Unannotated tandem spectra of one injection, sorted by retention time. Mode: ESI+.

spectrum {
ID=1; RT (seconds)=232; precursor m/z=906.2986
m/z	intensidade
207.0931	11
249.7356	12
346.1136	13
408.1495	11
415.1195	12
422.1532	100
423.1564	27
425.8839	11
438.8570	11
506.8653	11
507.0983	14
545.5589	11
594.5771	16
683.4498	11
707.4631	11
716.6409	12
737.0100	12
865.0551	12
}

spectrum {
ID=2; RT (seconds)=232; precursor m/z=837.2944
m/z	intensidade
238.9371	24
292.8823	25
349.1601	22
395.9059	19
422.1562	40
423.1636	44
437.4654	21
437.4945	19
438.1250	100
439.1263	27
556.0646	27
597.9307	21
610.5487	19
676.8315	23
680.1703	24
728.9539	24
759.4956	28
772.0039	22
}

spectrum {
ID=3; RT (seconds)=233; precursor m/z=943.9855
m/z	intensidade
156.9409	18
300.8969	24
378.1220	23
397.1582	26
422.1035	18
422.1542	100
423.1601	40
451.4846	24
462.8601	21
468.5471	17
474.8065	22
486.0884	23
486.1586	29
487.2300	26
517.0204	17
589.6948	17
610.7797	21
785.9695	21
}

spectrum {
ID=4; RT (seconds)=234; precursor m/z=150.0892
m/z	intensidade
105.0701	38
106.0658	51
107.0738	100
120.0791	33
121.0846	38
150.0903	30
}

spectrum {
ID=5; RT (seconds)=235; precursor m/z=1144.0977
m/z	intensidade
158.0199	24
223.0928	100
223.1554	13
224.0956	15
227.1575	17
241.0985	12
422.1565	13
495.8038	12
595.1739	14
720.3538	18
730.6418	11
793.5766	12
861.6566	15
879.7931	15
939.9437	15
944.0082	33
1023.8050	14
1141.5835	14
}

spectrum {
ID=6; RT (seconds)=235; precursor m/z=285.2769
m/z	intensidade
91.0512	40
116.0635	48
117.0730	45
129.0660	39
131.0841	100
144.0704	37
154.1532	44
162.0004	44
169.0836	39
170.0991	44
175.1098	53
184.1116	51
185.1169	43
195.1040	37
216.9404	39
224.1436	46
266.0737	48
267.1364	41
}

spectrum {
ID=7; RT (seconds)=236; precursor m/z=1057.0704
m/z	intensidade
135.0100	27
136.0714	31
296.2093	36
453.3007	24
470.2202	27
520.2068	27
547.8436	33
644.4295	24
644.8843	31
666.9614	34
671.6731	27
721.6793	28
760.1536	30
791.6994	28
943.9879	100
944.9752	70
945.0443	28
949.7573	32
}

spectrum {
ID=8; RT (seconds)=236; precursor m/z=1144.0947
m/z	intensidade
223.0929	100
224.0424	12
224.0959	13
225.1371	17
264.1519	16
341.2056	14
356.1833	12
396.2701	13
468.9004	16
619.7408	17
648.8887	13
692.7797	14
779.8593	18
856.6044	14
861.1134	14
938.5286	13
943.9603	20
966.4658	14
}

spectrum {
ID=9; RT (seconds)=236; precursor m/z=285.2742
m/z	intensidade
116.0651	51
126.9627	57
131.0842	46
146.0120	52
150.0806	41
160.0380	54
160.9887	46
169.0887	56
182.0920	68
184.1103	100
185.1310	63
189.9781	68
197.1109	57
198.0902	41
212.1389	42
212.9136	51
224.1466	44
240.1754	47
}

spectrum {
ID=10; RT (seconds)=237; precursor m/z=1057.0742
m/z	intensidade
115.1064	36
136.0743	100
316.1845	27
345.6946	35
538.8104	42
546.8190	30
578.7640	28
609.2161	36
692.0253	31
773.1983	42
788.7225	29
816.3054	41
918.0011	31
922.0400	34
928.1727	36
943.9974	59
944.0701	32
945.0038	35
}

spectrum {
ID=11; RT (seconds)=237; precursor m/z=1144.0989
m/z	intensidade
107.9686	21
156.9134	18
221.1410	18
222.1456	22
223.0909	100
223.9500	21
224.1019	21
225.1310	21
225.1861	21
259.0525	20
642.9800	19
677.0277	18
781.6727	21
783.3932	21
943.9091	21
944.0007	21
951.1992	20
953.8222	18
}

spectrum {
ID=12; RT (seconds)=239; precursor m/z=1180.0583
m/z	intensidade
146.0842	10
195.8777	16
223.1048	12
259.0540	100
259.1230	16
261.0554	11
261.2999	12
517.9302	11
555.1447	15
680.9590	17
779.7652	12
802.6239	11
843.6741	12
943.9927	14
944.0854	16
964.3073	11
975.8752	17
1047.4595	13
}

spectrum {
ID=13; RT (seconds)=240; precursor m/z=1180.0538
m/z	intensidade
107.9644	20
171.0927	14
259.0563	100
259.1263	14
260.1301	15
261.1455	17
300.2101	14
367.2399	19
663.1680	18
676.7222	16
724.1248	15
736.0156	15
766.9018	18
768.1591	15
857.9038	17
905.8237	16
943.9786	27
947.6544	15
}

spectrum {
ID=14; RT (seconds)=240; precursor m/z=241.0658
m/z	intensidade
101.9515	25
103.0518	25
116.0608	25
117.0712	100
118.0766	34
129.0683	30
131.0840	35
136.0248	42
141.0262	27
143.0663	25
145.0875	25
149.0217	25
174.9860	32
182.0947	25
189.0738	28
207.9762	25
211.1312	39
223.8874	32
}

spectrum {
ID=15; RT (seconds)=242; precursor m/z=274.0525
m/z	intensidade
106.0657	44
129.0683	50
130.0797	78
134.0864	49
135.9018	44
136.9806	45
165.0445	65
171.1109	52
175.9167	67
180.9228	44
182.0329	63
182.0974	38
182.9363	53
198.1237	45
198.9287	100
216.9404	47
258.1819	43
272.1927	48
}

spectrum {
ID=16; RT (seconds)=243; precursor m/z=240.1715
m/z	intensidade
105.0313	31
114.9185	28
116.0608	37
131.0818	35
157.0032	40
163.9774	28
164.0564	37
178.0774	36
181.0902	50
184.1119	33
196.1121	76
197.1170	100
197.9977	29
198.1265	25
210.1318	29
211.1398	35
238.1621	36
240.1729	80
}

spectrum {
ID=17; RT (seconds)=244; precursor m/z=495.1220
m/z	intensidade
116.1015	19
129.0479	14
202.1135	9
219.9379	11
259.0565	100
260.0516	22
282.1834	14
284.1864	13
321.0197	15
327.8600	13
328.2963	25
361.3820	13
364.3926	18
371.8700	14
374.8853	8
402.3552	7
416.8525	10
474.8148	10
}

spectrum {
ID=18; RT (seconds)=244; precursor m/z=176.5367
m/z	intensidade
93.9880	100
100.9971	34
103.0397	32
116.9761	36
120.9528	39
138.9678	48
149.0071	16
152.0425	25
156.9632	52
174.9781	44
}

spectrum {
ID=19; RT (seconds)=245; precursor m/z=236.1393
m/z	intensidade
44.9942	12
84.8896	12
91.0569	15
101.9455	18
107.0522	14
107.0844	23
120.9529	14
124.1100	24
136.0525	56
137.0505	15
138.0444	12
142.1216	100
148.9416	12
168.9697	13
190.1400	16
195.1068	12
232.8596	12
234.0639	12
}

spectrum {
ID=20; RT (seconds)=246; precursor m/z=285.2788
m/z	intensidade
101.9515	40
115.0509	37
135.1233	44
154.0741	41
157.0855	41
162.9160	43
163.0608	35
169.0887	38
171.0953	42
185.1156	50
186.1295	36
195.1068	38
195.1263	38
196.1145	42
202.1192	100
223.9917	38
230.9258	47
240.1383	35
}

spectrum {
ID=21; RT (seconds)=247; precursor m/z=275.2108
m/z	intensidade
57.0768	37
97.8889	37
106.0634	100
107.0649	35
109.1112	38
128.0618	33
134.0920	48
137.0948	37
157.0082	37
166.9910	34
181.0514	33
184.1741	44
185.1262	38
198.9357	47
199.0999	41
217.9530	33
220.0738	39
239.9194	38
}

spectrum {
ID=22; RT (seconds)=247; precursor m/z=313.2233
m/z	intensidade
119.0825	29
120.9838	27
135.0423	32
169.0913	32
170.0944	32
183.0979	27
184.1093	35
185.0828	27
185.1126	62
194.8733	27
198.1263	28
199.1028	34
211.1427	30
212.1381	45
212.1736	35
251.9262	28
268.2056	64
313.2278	100
}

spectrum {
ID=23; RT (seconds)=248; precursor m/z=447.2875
m/z	intensidade
132.0728	11
175.9116	9
186.1188	10
201.0483	11
203.0997	10
222.9772	12
251.1846	12
251.9833	13
283.2212	10
326.7621	12
331.2606	13
335.2065	11
355.7366	12
369.2497	12
370.0074	11
420.2614	13
444.5041	10
447.2917	100
}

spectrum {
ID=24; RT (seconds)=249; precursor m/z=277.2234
m/z	intensidade
106.0634	100
110.0927	47
130.0653	40
134.9384	42
166.9706	38
168.9879	49
180.9224	31
184.1689	55
186.0862	13
193.9964	36
194.0380	40
198.9260	70
208.9247	25
218.8739	33
234.9533	45
239.9535	25
252.1350	34
252.9542	30
}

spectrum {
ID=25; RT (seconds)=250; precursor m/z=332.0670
m/z	intensidade
94.9671	24
95.0591	100
99.0405	26
109.0095	22
120.9030	15
121.0398	43
136.0715	22
148.9879	16
151.9888	23
162.0640	29
164.0745	13
178.0538	22
183.9529	13
204.8936	22
213.8821	28
214.1500	18
229.0125	21
314.2343	23
}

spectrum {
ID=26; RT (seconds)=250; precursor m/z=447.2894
m/z	intensidade
120.9511	18
138.1223	22
167.0350	18
236.9078	26
262.1375	18
277.1577	26
312.0470	20
323.9512	23
324.3884	22
327.8822	22
328.2355	18
335.1301	19
345.1735	22
409.0792	23
427.3708	19
442.6724	28
444.9241	22
447.2909	100
}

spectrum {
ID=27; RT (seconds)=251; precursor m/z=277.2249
m/z	intensidade
67.0186	23
68.0212	26
94.9961	22
106.0636	100
109.0177	24
110.0961	39
119.0845	24
123.1169	29
132.0778	43
133.0950	22
145.0469	35
149.9905	26
150.9891	23
154.0124	31
180.9176	23
184.1678	24
198.9344	30
210.0510	22
}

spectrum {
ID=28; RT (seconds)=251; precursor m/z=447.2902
m/z	intensidade
140.9908	24
146.0939	22
183.0092	22
202.1080	23
211.0561	18
213.1345	21
216.1760	19
223.8905	21
258.0862	21
279.8914	26
318.8874	23
324.9979	23
339.1353	28
341.2389	28
361.1933	30
365.1228	18
373.2188	32
447.2941	100
}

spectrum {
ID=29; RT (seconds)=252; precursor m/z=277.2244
m/z	intensidade
104.0484	26
106.0661	100
110.0990	23
132.0957	30
132.9687	18
134.9430	21
136.0040	22
180.9069	20
181.0622	27
201.0511	18
206.0433	30
208.9189	27
212.9747	29
218.0560	36
218.9386	32
219.9264	21
248.0963	23
261.1457	27
}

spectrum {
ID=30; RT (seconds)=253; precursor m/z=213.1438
m/z	intensidade
98.9692	12
104.9600	63
142.0754	23
145.0972	49
153.0235	43
154.0668	36
156.0768	42
161.9043	36
170.0972	32
171.1139	100
186.0889	45
193.0052	19
}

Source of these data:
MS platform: maXis
Preparation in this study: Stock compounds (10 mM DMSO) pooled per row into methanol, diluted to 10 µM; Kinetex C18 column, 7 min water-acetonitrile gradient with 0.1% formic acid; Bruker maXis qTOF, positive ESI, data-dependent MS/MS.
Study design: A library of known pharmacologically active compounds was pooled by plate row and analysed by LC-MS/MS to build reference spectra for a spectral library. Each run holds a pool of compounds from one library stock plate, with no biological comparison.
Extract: methanol
Run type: standard
Dose: 10 µM
Data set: NIH Pharmacologically Active Library
Repository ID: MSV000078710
